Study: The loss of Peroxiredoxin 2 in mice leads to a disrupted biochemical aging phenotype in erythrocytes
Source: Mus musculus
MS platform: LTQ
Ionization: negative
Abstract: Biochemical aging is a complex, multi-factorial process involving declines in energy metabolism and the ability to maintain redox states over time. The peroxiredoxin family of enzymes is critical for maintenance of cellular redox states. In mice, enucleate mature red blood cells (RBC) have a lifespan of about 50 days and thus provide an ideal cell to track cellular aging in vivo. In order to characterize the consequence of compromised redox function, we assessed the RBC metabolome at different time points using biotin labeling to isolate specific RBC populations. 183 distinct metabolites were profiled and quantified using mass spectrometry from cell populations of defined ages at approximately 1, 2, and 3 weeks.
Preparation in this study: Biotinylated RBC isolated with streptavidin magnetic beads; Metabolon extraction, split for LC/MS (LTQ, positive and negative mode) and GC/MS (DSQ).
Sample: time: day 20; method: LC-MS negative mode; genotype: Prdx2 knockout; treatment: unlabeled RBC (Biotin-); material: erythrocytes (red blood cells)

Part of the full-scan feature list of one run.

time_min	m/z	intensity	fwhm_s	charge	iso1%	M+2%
3.84	444.9	1.4e3	3	-	-	-
3.84	472.5	1.9e3	7	-	-	-
3.84	509.0	1.5e3	6	-	-	-
3.84	301.4	1.5e3	5	-	-	-
3.84	442.8	1.5e3	15	-	-	-
3.85	456.7	1.8e3	7	-	-	-
3.85	216.3	1.6e3	2	-	-	-
3.86	508.6	1.9e3	2	-	-	-
3.86	388.6	1.7e3	3	-	-	-
3.86	414.7	1.5e3	5	-	-	-
3.86	315.3	1.4e3	3	-	-	-
3.86	434.0	1.3e3	3	-	-	-
3.87	400.9	2.2e3	15	-	-	-
3.87	478.4	2.2e3	7	-	-	-
3.87	340.8	2.2e3	8	-	-	-
3.87	651.1	2.0e3	5	-	-	-
3.87	482.4	1.6e3	4	-	-	-
3.87	432.7	1.5e3	10	-	-	-
3.87	495.8	1.4e3	8	-	-	-
3.87	452.8	1.4e3	7	-	-	-
3.87	262.2	1.4e3	10	-	-	-
3.87	456.1	2.5e3	3	-	-	-
3.87	429.7	2.1e3	4	-	-	-
3.87	474.6	2.1e3	4	-	-	-
3.87	226.1	1.7e3	10	-	-	-
3.87	556.9	1.5e3	3	-	-	-
3.87	581.4	1.4e3	3	-	-	-
3.87	268.1	1.3e3	2	-	-	-
3.88	327.1	2.6e3	15	-	-	-
3.88	316.5	2.4e3	6	-	-	-
3.88	341.2	1.9e3	5	-	-	-
3.88	342.6	1.8e3	6	-	-	-
3.88	396.5	1.6e3	3	-	-	-
3.88	454.3	1.5e3	2	-	-	-
3.89	313.1	4.8e3	4	-	-	-
3.89	418.4	2.9e3	7	-	-	-
3.90	210.1	2.4e3	13	-	-	-
3.90	518.1	2.3e3	4	-	-	-
3.90	567.3	1.6e3	2	1	51	-
3.90	379.7	1.5e3	2	-	-	-
3.90	562.2	1.5e3	2	-	-	-
3.90	430.4	1.4e3	4	-	-	-
3.90	398.3	1.4e3	7	-	-	-
3.90	209.1	3.3e3	15	-	-	-
3.90	330.7	2.6e3	4	1	36	-
3.90	309.1	2.2e3	5	-	-	-
3.90	156.1	1.5e3	3	-	-	-
3.90	471.1	1.3e3	3	-	-	-
3.91	432.4	1.8e3	5	-	-	-
3.91	392.7	1.8e3	9	-	-	-
3.91	470.0	1.6e3	4	-	-	-
3.91	324.9	1.5e3	7	-	-	-
3.91	291.0	1.5e3	7	-	-	-
3.92	530.1	2.3e3	3	-	-	-
3.92	531.1	1.8e3	2	-	-	-
3.92	315.2	1.5e3	4	-	-	-
3.92	573.3	1.4e3	6	-	-	-
3.92	395.6	1.3e3	5	-	-	-
3.93	440.1	3.8e3	4	-	-	-
3.93	529.6	2.4e3	3	-	-	-
3.93	331.1	2.3e3	4	-	-	-
3.93	246.1	2.2e3	6	-	-	-
3.93	416.9	1.9e3	4	-	-	-
3.93	248.2	1.4e3	9	-	-	-
3.93	625.0	1.3e3	4	-	-	-
3.93	328.6	3.4e3	10	-	-	-
3.93	412.6	2.6e3	3	-	-	-
3.93	296.4	1.6e3	11	-	-	-
3.93	386.6	1.4e3	9	-	-	-
3.93	675.4	1.4e3	4	-	-	-
3.93	580.1	1.3e3	3	-	-	-
3.94	339.4	2.6e3	2	-	-	-
3.94	372.3	2.1e3	3	-	-	-
3.94	500.6	1.8e3	5	-	-	-
3.94	302.3	1.5e3	5	-	-	-
3.94	401.8	1.3e3	6	-	-	-
3.95	202.3	4.6e3	3	-	-	-
3.95	349.8	1.9e3	2	-	-	-
3.95	480.4	1.8e3	2	-	-	-
3.95	343.1	1.8e3	20	-	-	-
3.95	348.2	1.4e3	2	-	-	-
3.95	502.6	1.3e3	3	-	-	-
3.96	345.2	4.1e3	2	1	35	19
3.96	372.7	4.0e3	9	-	-	-
3.96	365.3	2.0e3	4	-	-	-
3.96	477.9	1.9e3	8	-	-	-
3.96	460.8	1.7e3	7	-	-	-
3.96	338.6	1.6e3	10	-	-	-
3.96	305.2	1.5e3	3	-	-	-
3.96	739.6	1.5e3	3	-	-	-
3.96	616.9	1.4e3	6	-	-	-
3.96	461.7	1.4e3	3	-	-	-
3.96	242.3	1.6e4	2	-	-	-
3.96	272.3	1.8e3	5	-	-	-
3.96	409.9	1.7e3	5	-	-	-
3.96	390.7	1.6e3	10	-	-	-
3.96	370.7	1.5e3	9	-	-	-
3.96	287.5	1.5e3	2	-	-	-
3.96	310.6	1.5e3	3	-	-	-
3.96	451.5	1.5e3	6	-	-	-
3.97	298.3	7.9e3	2	-	-	-
3.97	333.7	2.5e3	15	-	-	-
3.97	485.1	2.2e3	2	-	-	-
3.97	540.2	1.6e3	3	-	-	-
3.97	495.0	1.3e3	3	-	-	-
3.98	341.2	3.1e3	2	-	-	-
3.98	237.1	2.2e3	7	-	-	-
3.98	435.4	1.5e3	4	-	-	-
3.98	375.3	1.4e3	8	-	-	-
3.99	286.6	3.0e3	7	-	-	-
3.99	258.4	2.5e3	3	-	-	-
3.99	272.9	2.3e3	3	-	-	-
3.99	429.3	1.5e3	2	-	-	-
3.99	402.7	1.4e3	3	-	-	-
3.99	533.2	1.3e3	3	-	-	-
3.99	669.4	1.3e3	6	-	-	-
4.00	312.5	4.3e3	3	-	-	-
4.00	126.2	2.1e3	7	-	-	-
4.00	453.3	1.8e3	2	-	-	-
4.00	547.0	1.7e3	4	-	-	-
4.00	784.7	1.4e3	4	-	-	-
4.00	414.0	1.3e3	4	-	-	-
4.00	259.2	3.4e3	3	-	-	-
4.00	545.4	1.4e3	2	-	-	-
4.00	486.7	1.4e3	3	-	-	-
4.01	136.2	8.7e3	5	-	-	-
4.01	259.0	4.9e3	3	-	-	-
4.01	517.8	2.4e3	2	-	-	-
4.01	300.3	1.8e3	6	-	-	-
4.01	462.6	1.4e3	5	-	-	-
4.02	174.2	2.6e3	10	-	-	-
4.02	264.8	1.8e3	2	-	-	-
4.02	464.7	1.4e3	5	-	-	-
4.02	313.2	1.2e4	2	-	-	-
4.02	328.8	3.2e3	6	-	-	-
4.02	418.7	3.1e3	5	-	-	-
4.02	344.9	2.1e3	8	-	-	-
4.02	263.0	1.9e3	2	-	-	-
4.02	396.0	1.9e3	8	-	-	-
4.02	732.0	1.4e3	6	-	-	-
4.02	348.4	1.3e3	5	-	-	-
4.03	215.2	9.5e3	2	-	-	-
4.03	264.0	3.1e3	3	-	-	-
4.03	353.1	2.6e3	6	-	-	-
4.03	474.6	2.5e3	2	-	-	-
4.03	563.8	2.3e3	3	-	-	-
4.03	439.2	2.0e3	4	-	-	-
4.03	552.3	1.8e3	5	-	-	-
4.03	417.3	1.7e3	6	-	-	-
4.03	448.2	1.6e3	3	-	-	-
4.03	640.0	1.6e3	2	-	-	-
4.03	516.5	1.4e3	9	-	-	-
4.03	443.8	1.4e3	6	-	-	-
4.04	219.9	1.4e4	3	-	-	-
4.04	798.2	4.0e3	3	-	-	-
4.04	632.3	3.7e3	3	-	-	-
4.04	459.8	3.6e3	3	-	-	-
4.04	400.3	3.4e3	3	-	-	-
4.04	261.2	3.4e3	5	-	-	-
4.04	249.2	3.2e3	2	-	-	-
4.04	391.4	3.1e3	3	-	-	-
4.04	443.0	2.8e3	2	-	-	-
4.04	772.5	2.5e3	3	-	-	-
4.04	496.7	2.2e3	3	-	-	-
4.04	581.9	2.1e3	3	-	-	-
4.04	477.5	2.0e3	6	-	-	-
4.04	806.5	1.9e3	5	-	-	-
4.04	344.0	1.9e3	6	-	-	-
4.04	744.1	1.9e3	3	-	-	-
4.04	672.2	1.7e3	9	-	-	-
4.04	570.7	1.7e3	2	-	-	-
4.04	346.7	1.6e3	3	-	-	-
4.04	335.3	1.6e3	2	-	-	-
4.04	454.4	1.5e3	5	-	-	-
4.04	686.8	1.5e3	3	-	-	-
4.04	665.6	1.3e3	4	-	-	-
4.04	470.8	1.3e3	3	-	-	-
4.05	203.3	1.5e4	3	-	-	-
4.05	219.2	1.4e4	3	-	-	-
4.05	316.3	1.3e4	3	-	-	-
4.05	178.2	6.2e3	3	-	-	-
4.05	218.1	5.8e3	2	-	-	-
4.05	280.5	4.4e3	6	-	-	-
4.05	590.0	4.2e3	2	1	45	-
4.05	524.5	3.6e3	2	-	-	-
4.05	331.2	3.6e3	4	-	-	-
4.05	250.3	3.5e3	3	-	-	-
4.05	233.3	3.0e3	3	-	-	-
4.05	275.0	3.0e3	10	-	-	-
4.05	625.5	2.9e3	4	1	38	-
4.05	239.1	2.8e3	5	-	-	-
4.05	610.0	2.8e3	2	1	61	-
4.05	273.2	2.4e3	2	-	-	-
4.05	506.8	2.4e3	4	-	-	-
4.05	476.6	2.4e3	5	-	-	-
4.05	192.1	2.3e3	6	-	-	-
4.05	712.3	2.3e3	2	-	-	-
4.05	355.0	2.3e3	3	-	-	-
4.05	266.2	2.1e3	3	-	-	-
4.05	621.5	2.0e3	5	-	-	-
